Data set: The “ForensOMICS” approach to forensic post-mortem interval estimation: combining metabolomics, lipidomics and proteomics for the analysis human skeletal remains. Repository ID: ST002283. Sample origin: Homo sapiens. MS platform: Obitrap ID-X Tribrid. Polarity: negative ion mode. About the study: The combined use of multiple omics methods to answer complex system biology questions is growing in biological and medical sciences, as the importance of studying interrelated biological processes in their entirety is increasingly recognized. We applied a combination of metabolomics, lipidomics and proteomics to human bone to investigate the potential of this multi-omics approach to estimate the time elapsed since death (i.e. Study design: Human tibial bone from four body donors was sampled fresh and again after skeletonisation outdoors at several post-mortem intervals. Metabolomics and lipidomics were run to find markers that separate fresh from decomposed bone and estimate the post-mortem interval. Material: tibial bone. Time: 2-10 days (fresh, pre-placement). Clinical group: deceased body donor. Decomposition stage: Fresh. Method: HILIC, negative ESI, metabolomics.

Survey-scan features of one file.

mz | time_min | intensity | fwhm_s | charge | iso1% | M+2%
530.865 | 11.57 | 3.8e4 | 66 | - | - | -
839.742 | 11.58 | 3.8e4 | 5 | 1 | 62 | -
874.783 | 11.61 | 3.6e4 | 8 | - | - | -
796.737 | 11.64 | 4.7e4 | 6 | 1 | 56 | -
752.711 | 11.64 | 3.5e4 | 5 | 1 | 50 | -
362.871 | 11.65 | 3.1e4 | 84 | - | - | -
526.848 | 11.66 | 3.4e4 | 80 | - | - | -
520.908 | 11.67 | 1.3e5 | 83 | - | - | -
517.298 | 11.68 | 6.3e4 | 44 | - | - | -
438.872 | 11.68 | 5.0e4 | 81 | - | - | -
714.841 | 11.71 | 3.5e4 | 15 | - | - | -
640.837 | 11.72 | 9.0e4 | 67 | - | - | -
823.616 | 11.72 | 7.0e4 | 13 | - | - | -
656.883 | 11.72 | 4.4e4 | 61 | - | - | -
432.863 | 11.72 | 3.8e4 | 43 | - | - | -
512.876 | 11.72 | 3.3e4 | 17 | - | - | -
368.245 | 11.73 | 1.2e5 | 75 | - | - | -
588.895 | 11.73 | 8.3e4 | 79 | - | - | -
574.847 | 11.73 | 4.3e4 | 65 | - | - | -
409.289 | 11.73 | 3.2e4 | 13 | - | - | -
895.653 | 11.75 | 4.6e4 | 15 | - | - | -
871.631 | 11.75 | 4.1e4 | 13 | - | - | -
903.599 | 11.75 | 4.0e4 | 13 | - | - | -
997.683 | 11.75 | 4.0e4 | 14 | - | - | -
824.619 | 11.75 | 3.6e4 | 11 | - | - | -
910.680 | 11.76 | 9.5e4 | 12 | - | - | -
483.326 | 11.76 | 8.2e4 | 13 | - | - | -
945.644 | 11.76 | 7.0e4 | 13 | - | - | -
754.547 | 11.76 | 5.0e4 | 12 | - | - | -
364.876 | 11.76 | 3.5e4 | 60 | - | - | -
650.866 | 11.77 | 1.2e5 | 76 | - | - | -
564.818 | 11.77 | 3.5e4 | 19 | - | - | -
944.621 | 11.77 | 3.2e4 | 12 | - | - | -
441.279 | 11.77 | 3.1e4 | 16 | - | - | -
937.699 | 11.77 | 3.0e4 | 12 | - | - | -
868.633 | 11.78 | 1.5e5 | 15 | - | - | -
822.610 | 11.78 | 9.1e4 | 15 | - | - | -
828.584 | 11.78 | 4.0e4 | 12 | - | - | -
774.804 | 11.78 | 3.6e4 | 16 | - | - | -
838.738 | 11.78 | 3.2e4 | 6 | 1 | 75 | 52
909.677 | 11.79 | 1.2e5 | 13 | - | - | -
825.584 | 11.79 | 1.0e5 | 14 | - | - | -
848.767 | 11.79 | 7.5e4 | 5 | 1 | 58 | -
977.757 | 11.79 | 6.8e4 | 12 | 1 | 85 | 61
894.649 | 11.79 | 6.5e4 | 13 | - | - | -
855.558 | 11.79 | 3.6e4 | 12 | - | - | -
509.350 | 11.79 | 3.4e4 | 13 | - | - | -
358.859 | 11.79 | 3.4e4 | 76 | - | - | -
822.752 | 11.79 | 3.3e4 | 5 | 1 | 62 | -
936.696 | 11.80 | 3.5e4 | 14 | - | - | -
444.889 | 11.80 | 3.4e4 | 55 | - | - | -
572.849 | 11.81 | 1.1e5 | 73 | - | - | -
568.834 | 11.81 | 4.3e4 | 62 | - | - | -
426.846 | 11.81 | 3.8e4 | 58 | - | - | -
987.693 | 11.81 | 3.4e4 | 13 | - | - | -
1091.844 | 11.81 | 2.9e4 | 13 | 1 | 73 | -
911.677 | 11.82 | 7.7e4 | 14 | 1 | 52 | -
826.586 | 11.82 | 7.2e4 | 13 | - | - | -
560.347 | 11.82 | 5.6e4 | 20 | 1 | 33 | -
473.253 | 11.82 | 3.3e4 | 12 | - | - | -
904.602 | 11.82 | 3.3e4 | 10 | - | - | -
827.584 | 11.83 | 7.8e4 | 13 | - | - | -
998.686 | 11.83 | 4.3e4 | 13 | 1 | 59 | -
698.794 | 11.83 | 4.2e4 | 16 | - | - | -
946.648 | 11.83 | 4.2e4 | 12 | 1 | 61 | -
852.603 | 11.83 | 3.8e4 | 11 | 1 | 73 | -
642.834 | 11.83 | 3.8e4 | 17 | - | - | -
781.572 | 11.83 | 3.3e4 | 13 | 1 | 56 | -
442.892 | 11.84 | 1.1e5 | 81 | - | - | -
439.282 | 11.84 | 7.4e4 | 14 | - | - | -
708.824 | 11.84 | 6.4e4 | 17 | - | - | -
786.840 | 11.84 | 4.0e4 | 17 | - | - | -
704.808 | 11.84 | 2.9e4 | 17 | - | - | -
636.821 | 11.85 | 4.1e4 | 18 | - | - | -
395.907 | 11.85 | 3.1e4 | 73 | - | - | -
510.879 | 11.86 | 9.6e4 | 73 | - | - | -
506.860 | 11.86 | 5.7e4 | 63 | - | - | -
411.268 | 11.86 | 4.0e4 | 16 | - | - | -
766.781 | 11.86 | 3.0e4 | 13 | - | - | -
374.905 | 11.86 | 1.1e5 | 80 | - | - | -
578.866 | 11.86 | 7.7e4 | 65 | - | - | -
376.902 | 11.86 | 3.9e4 | 73 | - | - | -
634.820 | 11.87 | 6.8e4 | 65 | - | - | -
498.845 | 11.87 | 6.7e4 | 73 | - | - | -
562.820 | 11.87 | 5.3e4 | 18 | - | - | -
500.849 | 11.87 | 3.8e4 | 64 | - | - | -
570.843 | 11.88 | 5.0e4 | 85 | - | - | -
780.743 | 12.10 | 3.3e4 | 6 | - | - | -
447.907 | 12.13 | 3.6e4 | 21 | - | - | -
780.823 | 12.14 | 5.0e4 | 16 | - | - | -
630.807 | 12.14 | 4.6e4 | 16 | - | - | -
426.846 | 12.14 | 3.8e4 | 18 | - | - | -
462.878 | 12.14 | 3.2e4 | 21 | - | - | -
709.361 | 12.14 | 3.1e4 | 17 | - | - | -
576.861 | 12.15 | 1.6e5 | 19 | - | - | -
873.607 | 12.15 | 6.0e4 | 15 | 1 | 59 | -
412.121 | 12.15 | 6.0e4 | 21 | - | - | -
530.368 | 12.15 | 5.7e4 | 17 | - | - | -
562.820 | 12.15 | 5.0e4 | 17 | - | - | -
698.794 | 12.15 | 4.7e4 | 15 | - | - | -
774.804 | 12.15 | 3.9e4 | 16 | - | - | -
606.322 | 12.15 | 3.7e4 | 16 | - | - | -
572.849 | 12.16 | 1.1e5 | 17 | 1 | 16 | 43
640.837 | 12.16 | 9.5e4 | 17 | 1 | 19 | -
506.860 | 12.16 | 5.4e4 | 17 | - | - | -
638.830 | 12.16 | 5.0e4 | 17 | - | - | -
568.835 | 12.16 | 4.6e4 | 16 | - | - | -
430.926 | 12.16 | 3.1e4 | 20 | - | - | -
838.781 | 12.16 | 2.9e4 | 15 | - | - | -
430.858 | 12.17 | 5.7e4 | 20 | - | - | -
370.885 | 12.17 | 5.5e4 | 20 | - | - | -
509.350 | 12.17 | 3.6e4 | 13 | - | - | -
660.399 | 12.17 | 3.2e4 | 17 | - | - | -
520.908 | 12.18 | 1.2e5 | 18 | - | - | -
498.845 | 12.18 | 7.0e4 | 19 | - | - | -
997.683 | 12.18 | 3.7e4 | 17 | - | - | -
496.831 | 12.18 | 3.5e4 | 18 | - | - | -
428.843 | 12.19 | 3.8e4 | 17 | - | - | -
376.902 | 12.19 | 3.4e4 | 19 | - | - | -
560.884 | 12.19 | 3.3e4 | 16 | - | - | -
464.877 | 12.19 | 3.2e4 | 19 | - | - | -
494.834 | 12.20 | 5.2e4 | 17 | - | - | -
570.842 | 12.20 | 4.6e4 | 20 | - | - | -
421.279 | 12.20 | 2.9e4 | 16 | - | - | -
712.836 | 12.21 | 8.1e4 | 16 | - | - | -
702.807 | 12.21 | 4.9e4 | 16 | - | - | -
776.811 | 12.21 | 4.1e4 | 14 | - | - | -
432.863 | 12.21 | 3.9e4 | 17 | - | - | -
754.547 | 12.22 | 4.4e4 | 14 | - | - | -
364.876 | 12.22 | 3.8e4 | 18 | - | - | -
998.686 | 12.22 | 3.3e4 | 16 | - | - | -
441.279 | 12.22 | 3.1e4 | 12 | - | - | -
714.840 | 12.22 | 3.0e4 | 15 | - | - | -
504.863 | 12.23 | 1.4e5 | 18 | - | - | -
510.879 | 12.23 | 9.9e4 | 17 | - | - | -
566.832 | 12.23 | 6.7e4 | 17 | - | - | -
438.872 | 12.23 | 5.3e4 | 19 | - | - | -
706.817 | 12.23 | 4.8e4 | 16 | - | - | -
770.794 | 12.23 | 4.1e4 | 14 | - | - | -
823.619 | 12.23 | 3.7e4 | 13 | - | - | -
642.835 | 12.23 | 3.7e4 | 16 | - | - | -
848.810 | 12.23 | 3.0e4 | 13 | - | - | -
436.875 | 12.24 | 1.4e5 | 19 | - | - | -
718.853 | 12.24 | 7.3e4 | 15 | - | - | -
500.849 | 12.24 | 4.5e4 | 17 | - | - | -
828.585 | 12.24 | 3.6e4 | 14 | - | - | -
530.865 | 12.24 | 3.4e4 | 19 | - | - | -
644.849 | 12.24 | 1.3e5 | 17 | - | - | -
374.905 | 12.24 | 1.1e5 | 20 | - | - | -
795.592 | 12.24 | 1.1e5 | 15 | - | - | -
753.545 | 12.24 | 6.8e4 | 14 | - | - | -
517.298 | 12.24 | 6.2e4 | 19 | - | - | -
903.599 | 12.24 | 4.4e4 | 8 | - | - | -
370.242 | 12.24 | 4.2e4 | 17 | - | - | -
831.561 | 12.24 | 4.0e4 | 17 | - | - | -
755.544 | 12.24 | 3.6e4 | 14 | - | - | -
732.438 | 12.24 | 3.5e4 | 17 | - | - | -
700.794 | 12.24 | 3.0e4 | 15 | - | - | -
508.348 | 12.25 | 9.7e4 | 14 | - | - | -
588.895 | 12.25 | 8.3e4 | 18 | - | - | -
483.326 | 12.25 | 7.9e4 | 14 | - | - | -
482.331 | 12.25 | 6.8e4 | 14 | - | - | -
560.347 | 12.25 | 5.3e4 | 17 | - | - | -
411.268 | 12.25 | 4.6e4 | 14 | - | - | -
444.889 | 12.25 | 3.8e4 | 16 | - | - | -
512.877 | 12.25 | 3.6e4 | 12 | - | - | -
662.823 | 12.25 | 3.0e4 | 6 | - | - | -
634.820 | 12.26 | 6.3e4 | 17 | - | - | -
636.821 | 12.26 | 4.2e4 | 17 | - | - | -
526.848 | 12.26 | 3.1e4 | 19 | - | - | -
945.645 | 12.27 | 7.3e4 | 14 | 1 | 75 | -
978.760 | 12.27 | 5.5e4 | 13 | 1 | 77 | -
646.853 | 12.27 | 4.7e4 | 16 | - | - | -
936.696 | 12.27 | 4.2e4 | 10 | 1 | 64 | -
600.373 | 12.27 | 4.0e4 | 18 | - | - | -
987.693 | 12.27 | 3.8e4 | 13 | 1 | 65 | 31
492.897 | 12.27 | 3.5e4 | 20 | - | - | -
681.505 | 12.27 | 3.4e4 | 13 | 1 | 48 | -
394.261 | 12.28 | 9.4e4 | 15 | 1 | 27 | -
578.866 | 12.28 | 7.1e4 | 17 | - | - | -
708.824 | 12.28 | 6.6e4 | 15 | - | - | -
798.592 | 12.28 | 3.1e4 | 14 | - | - | -
439.282 | 12.29 | 7.2e4 | 14 | 1 | 32 | -
656.883 | 12.29 | 4.4e4 | 15 | - | - | -
977.758 | 12.30 | 7.2e4 | 13 | - | - | -
648.368 | 12.30 | 5.3e4 | 16 | - | - | -
564.818 | 12.30 | 3.9e4 | 16 | - | - | -
704.808 | 12.30 | 3.7e4 | 14 | - | - | -
409.289 | 12.30 | 3.6e4 | 14 | - | - | -
916.669 | 12.30 | 3.0e4 | 5 | 1 | 63 | -
559.344 | 12.31 | 1.6e5 | 17 | - | - | -
909.677 | 12.31 | 1.4e5 | 13 | 1 | 67 | 60
650.866 | 12.31 | 1.2e5 | 17 | - | - | -
442.892 | 12.31 | 1.2e5 | 18 | - | - | -
825.584 | 12.31 | 1.1e5 | 14 | 1 | 73 | 54
894.649 | 12.31 | 7.5e4 | 13 | 1 | 75 | 34
796.594 | 12.31 | 6.9e4 | 15 | - | - | -
797.591 | 12.31 | 6.0e4 | 15 | - | - | -
852.603 | 12.31 | 4.6e4 | 5 | - | - | -
684.337 | 12.31 | 4.3e4 | 17 | 1 | 48 | -
632.806 | 12.31 | 4.2e4 | 14 | - | - | -
1087.748 | 12.31 | 3.3e4 | 13 | - | - | -
904.602 | 12.31 | 3.1e4 | 14 | - | - | -
726.385 | 12.32 | 4.5e4 | 16 | - | - | -
786.840 | 12.32 | 4.2e4 | 15 | - | - | -
766.781 | 12.32 | 3.1e4 | 15 | - | - | -
1078.838 | 12.32 | 3.0e4 | 16 | 1 | 67 | -
358.859 | 12.34 | 3.8e4 | 19 | - | - | -
927.762 | 12.43 | 5.0e4 | 3 | 1 | 60 | 21
359.261 | 12.43 | 4.4e4 | 7 | 1 | 19 | -
406.269 | 12.44 | 1.3e5 | 10 | 1 | 10 | -
901.746 | 12.44 | 4.3e4 | 4 | 1 | 58 | 24
412.121 | 12.57 | 6.7e4 | 20 | - | - | -
432.863 | 12.57 | 4.1e4 | 18 | - | - | -
462.878 | 12.57 | 3.5e4 | 20 | - | - | -
848.809 | 12.57 | 3.0e4 | 16 | - | - | -
426.846 | 12.58 | 4.4e4 | 19 | - | - | -
660.398 | 12.58 | 3.0e4 | 18 | - | - | -
428.843 | 12.58 | 2.9e4 | 19 | - | - | -
498.846 | 12.59 | 6.1e4 | 20 | - | - | -
698.794 | 12.59 | 4.3e4 | 16 | - | - | -
564.818 | 12.59 | 3.7e4 | 18 | - | - | -
436.875 | 12.60 | 1.4e5 | 20 | - | - | -
726.384 | 12.60 | 4.5e4 | 17 | - | - | -
492.897 | 12.60 | 3.4e4 | 20 | - | - | -
644.849 | 12.61 | 1.2e5 | 18 | - | - | -
636.821 | 12.61 | 4.2e4 | 17 | - | - | -
438.872 | 12.62 | 5.5e4 | 20 | - | - | -
364.876 | 12.62 | 4.6e4 | 19 | - | - | -
774.804 | 12.64 | 3.4e4 | 18 | - | - | -
776.811 | 12.66 | 5.0e4 | 16 | - | - | -
759.522 | 12.66 | 3.4e4 | 10 | - | - | -
526.849 | 12.66 | 3.2e4 | 20 | - | - | -
588.895 | 12.67 | 8.1e4 | 19 | - | - | -
506.860 | 12.67 | 5.0e4 | 19 | - | - | -
706.817 | 12.67 | 4.4e4 | 18 | - | - | -
831.560 | 12.67 | 4.0e4 | 18 | - | - | -
576.861 | 12.68 | 1.5e5 | 19 | - | - | -
510.879 | 12.68 | 9.7e4 | 18 | - | - | -
517.298 | 12.68 | 6.2e4 | 19 | 1 | 46 | -
560.884 | 12.68 | 3.0e4 | 17 | - | - | -
504.863 | 12.68 | 1.5e5 | 19 | - | - | -
442.892 | 12.68 | 1.2e5 | 20 | - | - | -
566.833 | 12.68 | 7.2e4 | 19 | - | - | -
702.807 | 12.68 | 4.9e4 | 18 | - | - | -
411.268 | 12.68 | 4.8e4 | 15 | - | - | -
409.289 | 12.68 | 4.1e4 | 16 | - | - | -
394.261 | 12.69 | 1.0e5 | 16 | 1 | 24 | -
712.836 | 12.69 | 8.4e4 | 17 | - | - | -
530.368 | 12.69 | 4.8e4 | 18 | - | - | -
770.794 | 12.69 | 4.7e4 | 16 | - | - | -
630.807 | 12.69 | 4.5e4 | 18 | - | - | -
509.350 | 12.69 | 3.7e4 | 15 | - | - | -
572.849 | 12.71 | 1.4e5 | 18 | 1 | 11 | -
520.908 | 12.71 | 1.3e5 | 19 | - | - | -
911.677 | 12.71 | 1.1e5 | 15 | 1 | 52 | 25
374.905 | 12.71 | 1.1e5 | 20 | - | - | -
718.853 | 12.71 | 7.6e4 | 17 | - | - | -
370.885 | 12.71 | 6.0e4 | 21 | - | - | -
780.823 | 12.71 | 5.5e4 | 17 | - | - | -
871.630 | 12.71 | 5.3e4 | 9 | 1 | 34 | -
656.883 | 12.71 | 4.6e4 | 17 | - | - | -
786.840 | 12.71 | 4.1e4 | 17 | - | - | -
988.695 | 12.71 | 3.7e4 | 9 | 1 | 55 | -
916.669 | 12.71 | 3.3e4 | 9 | 1 | 75 | 45
650.367 | 12.71 | 3.3e4 | 16 | - | - | -
997.683 | 12.71 | 3.1e4 | 14 | - | - | -
681.505 | 12.71 | 3.0e4 | 16 | - | - | -
483.326 | 12.72 | 1.0e5 | 15 | - | - | -
640.837 | 12.72 | 9.3e4 | 17 | 1 | 18 | -
482.331 | 12.72 | 8.4e4 | 15 | - | - | -
439.282 | 12.72 | 8.2e4 | 15 | 1 | 29 | 47
946.648 | 12.72 | 6.8e4 | 10 | - | - | -
568.835 | 12.72 | 5.6e4 | 17 | - | - | -
562.820 | 12.72 | 5.3e4 | 18 | - | - | -
494.834 | 12.72 | 4.9e4 | 18 | - | - | -
430.858 | 12.72 | 4.8e4 | 21 | - | - | -
1120.884 | 12.72 | 4.1e4 | 11 | - | - | -
754.547 | 12.72 | 3.9e4 | 11 | - | - | -
937.699 | 12.72 | 3.9e4 | 8 | - | - | -
358.859 | 12.72 | 3.6e4 | 20 | - | - | -
874.611 | 12.72 | 3.3e4 | 10 | 1 | 52 | -
1078.838 | 12.72 | 3.2e4 | 17 | - | - | -
894.649 | 12.72 | 7.8e4 | 15 | 1 | 87 | 43
708.824 | 12.72 | 6.8e4 | 17 | 1 | 26 | 40
638.830 | 12.72 | 4.7e4 | 19 | - | - | -
704.808 | 12.72 | 4.0e4 | 16 | - | - | -
684.337 | 12.72 | 3.9e4 | 18 | 1 | 41 | -
1091.844 | 12.72 | 3.8e4 | 8 | 1 | 86 | 75
580.863 | 12.72 | 3.0e4 | 17 | - | - | -
977.757 | 12.73 | 1.0e5 | 9 | 1 | 79 | 62
795.592 | 12.73 | 9.5e4 | 15 | 1 | 67 | 60
570.842 | 12.73 | 4.2e4 | 20 | - | - | -
632.806 | 12.73 | 3.3e4 | 17 | - | - | -
496.831 | 12.73 | 3.2e4 | 18 | - | - | -
945.645 | 12.74 | 1.3e5 | 9 | - | - | -
870.631 | 12.74 | 1.1e5 | 11 | - | - | -
753.545 | 12.74 | 7.1e4 | 15 | - | - | -
873.607 | 12.74 | 5.9e4 | 9 | - | - | -
987.692 | 12.74 | 5.0e4 | 9 | - | - | -
936.696 | 12.74 | 4.9e4 | 12 | - | - | -
755.544 | 12.74 | 4.6e4 | 14 | - | - | -
500.849 | 12.74 | 4.3e4 | 18 | - | - | -
947.648 | 12.74 | 4.2e4 | 11 | - | - | -
1049.797 | 12.74 | 3.8e4 | 8 | 1 | 82 | 78
825.584 | 12.74 | 3.7e4 | 15 | - | - | -
832.654 | 12.74 | 3.6e4 | 8 | - | - | -
1026.688 | 12.74 | 2.9e4 | 19 | - | - | -
368.888 | 12.75 | 1.5e5 | 21 | - | - | -
368.245 | 12.75 | 1.3e5 | 17 | - | - | -
508.347 | 12.75 | 1.0e5 | 15 | - | - | -
648.368 | 12.75 | 5.6e4 | 15 | - | - | -
646.853 | 12.75 | 5.4e4 | 17 | - | - | -
574.847 | 12.75 | 5.0e4 | 18 | - | - | -
606.321 | 12.75 | 3.8e4 | 13 | - | - | -
512.876 | 12.75 | 3.5e4 | 18 | - | - | -
600.374 | 12.75 | 3.4e4 | 19 | - | - | -
430.926 | 12.75 | 3.0e4 | 8 | - | - | -
395.907 | 12.75 | 3.0e4 | 20 | - | - | -
766.781 | 12.77 | 3.5e4 | 16 | - | - | -
714.841 | 12.77 | 3.5e4 | 16 | - | - | -
772.795 | 12.77 | 3.1e4 | 16 | - | - | -
578.866 | 12.78 | 7.3e4 | 18 | - | - | -
484.328 | 12.78 | 3.4e4 | 11 | - | - | -
798.592 | 12.78 | 3.2e4 | 11 | - | - | -
650.866 | 12.79 | 1.2e5 | 18 | 1 | 13 | -
634.820 | 12.79 | 6.2e4 | 18 | - | - | -
466.301 | 12.79 | 4.0e4 | 11 | - | - | -
530.865 | 12.79 | 3.3e4 | 19 | - | - | -
642.834 | 12.79 | 3.3e4 | 18 | - | - | -
724.870 | 12.79 | 3.2e4 | 16 | - | - | -
444.889 | 12.80 | 3.9e4 | 19 | - | - | -
376.902 | 12.80 | 3.9e4 | 20 | - | - | -
447.907 | 12.81 | 3.3e4 | 21 | - | - | -
359.261 | 12.85 | 4.2e4 | 14 | - | - | -
916.670 | 13.04 | 3.3e4 | 12 | - | - | -
560.884 | 13.04 | 3.0e4 | 41 | - | - | -
895.652 | 13.05 | 5.9e4 | 9 | 1 | 56 | 22
945.646 | 13.06 | 9.8e4 | 10 | 1 | 57 | 40
724.870 | 13.06 | 3.2e4 | 45 | - | - | -
1109.853 | 13.06 | 3.0e4 | 19 | - | - | -
894.649 | 13.09 | 7.1e4 | 13 | - | - | -
871.631 | 13.10 | 3.7e4 | 16 | - | - | -
1005.794 | 13.10 | 3.3e4 | 20 | 1 | 75 | -
980.675 | 13.11 | 9.3e4 | 42 | - | - | -
762.765 | 13.12 | 3.0e4 | 11 | - | - | -
937.699 | 13.18 | 4.6e4 | 18 | 1 | 89 | -
958.715 | 13.18 | 3.0e4 | 10 | - | - | -
796.594 | 13.19 | 7.3e4 | 19 | - | - | -
754.547 | 13.19 | 5.4e4 | 19 | - | - | -
981.674 | 13.19 | 5.2e4 | 26 | 1 | 66 | -
1049.797 | 13.19 | 4.8e4 | 18 | - | - | -
1051.797 | 13.19 | 4.0e4 | 18 | - | - | -
831.560 | 13.20 | 5.6e4 | 13 | 1 | 75 | 30
1110.857 | 13.20 | 3.0e4 | 14 | - | - | -
1092.846 | 13.21 | 5.3e4 | 17 | - | - | -
874.610 | 13.21 | 4.7e4 | 15 | 1 | 47 | -
825.584 | 13.21 | 3.7e4 | 17 | 1 | 69 | -
865.586 | 13.21 | 3.3e4 | 20 | - | - | -
1094.845 | 13.21 | 3.0e4 | 12 | 1 | 59 | -
987.693 | 13.22 | 7.4e4 | 15 | 1 | 80 | 52
980.760 | 13.22 | 5.2e4 | 19 | 1 | 40 | -
913.678 | 13.22 | 4.3e4 | 11 | 1 | 38 | -
798.592 | 13.22 | 4.2e4 | 14 | - | - | -
822.610 | 13.22 | 3.2e4 | 21 | - | - | -
977.757 | 13.25 | 1.4e5 | 18 | 1 | 71 | 60
936.696 | 13.26 | 6.8e4 | 19 | - | - | -
1093.844 | 13.26 | 5.2e4 | 18 | - | - | -
1050.799 | 13.26 | 4.8e4 | 17 | - | - | -
681.506 | 13.26 | 3.9e4 | 20 | - | - | -
1091.844 | 13.27 | 6.8e4 | 17 | - | - | -
1077.834 | 13.27 | 6.3e4 | 15 | - | - | -
649.371 | 13.27 | 3.3e4 | 19 | - | - | -
979.672 | 13.28 | 1.1e5 | 42 | - | - | -
684.337 | 13.28 | 4.2e4 | 31 | - | - | -
489.285 | 13.28 | 3.6e4 | 21 | - | - | -
1068.735 | 13.48 | 3.2e4 | 36 | 1 | 107 | -
923.709 | 13.49 | 6.0e4 | 52 | - | - | -
937.699 | 13.49 | 5.1e4 | 24 | 1 | 83 | -
913.678 | 13.54 | 4.2e4 | 23 | - | - | -
987.693 | 13.55 | 7.3e4 | 23 | - | - | -
1078.836 | 13.55 | 4.7e4 | 38 | - | - | -
873.698 | 13.55 | 3.0e4 | 19 | - | - | -
988.695 | 13.60 | 6.6e4 | 24 | 1 | 50 | 27
455.248 | 13.61 | 4.1e4 | 4 | - | - | -
936.696 | 13.62 | 6.5e4 | 23 | - | - | -
990.791 | 13.71 | 4.1e4 | 57 | - | - | -
1170.863 | 13.71 | 3.1e4 | 22 | - | - | -
981.760 | 13.84 | 3.1e4 | 53 | - | - | -
1055.774 | 13.89 | 4.0e4 | 60 | - | - | -
1079.837 | 13.89 | 3.1e4 | 16 | - | - | -
979.758 | 13.91 | 1.2e5 | 58 | - | - | -
980.759 | 14.02 | 6.6e4 | 61 | - | - | -
978.760 | 14.04 | 1.5e5 | 59 | - | - | -
377.299 | 14.09 | 3.1e4 | 49 | - | - | -
1111.855 | 14.18 | 3.6e4 | 68 | - | - | -
1056.776 | 14.26 | 3.1e4 | 13 | 1 | 52 | -
1109.854 | 14.28 | 4.7e4 | 47 | 1 | 88 | -
1121.884 | 14.32 | 4.6e4 | 26 | 1 | 49 | -
865.586 | 14.33 | 4.3e4 | 20 | - | - | -
1119.880 | 14.36 | 9.3e4 | 78 | - | - | -
945.644 | 14.37 | 3.7e4 | 19 | - | - | -
1120.884 | 14.42 | 7.7e4 | 75 | - | - | -
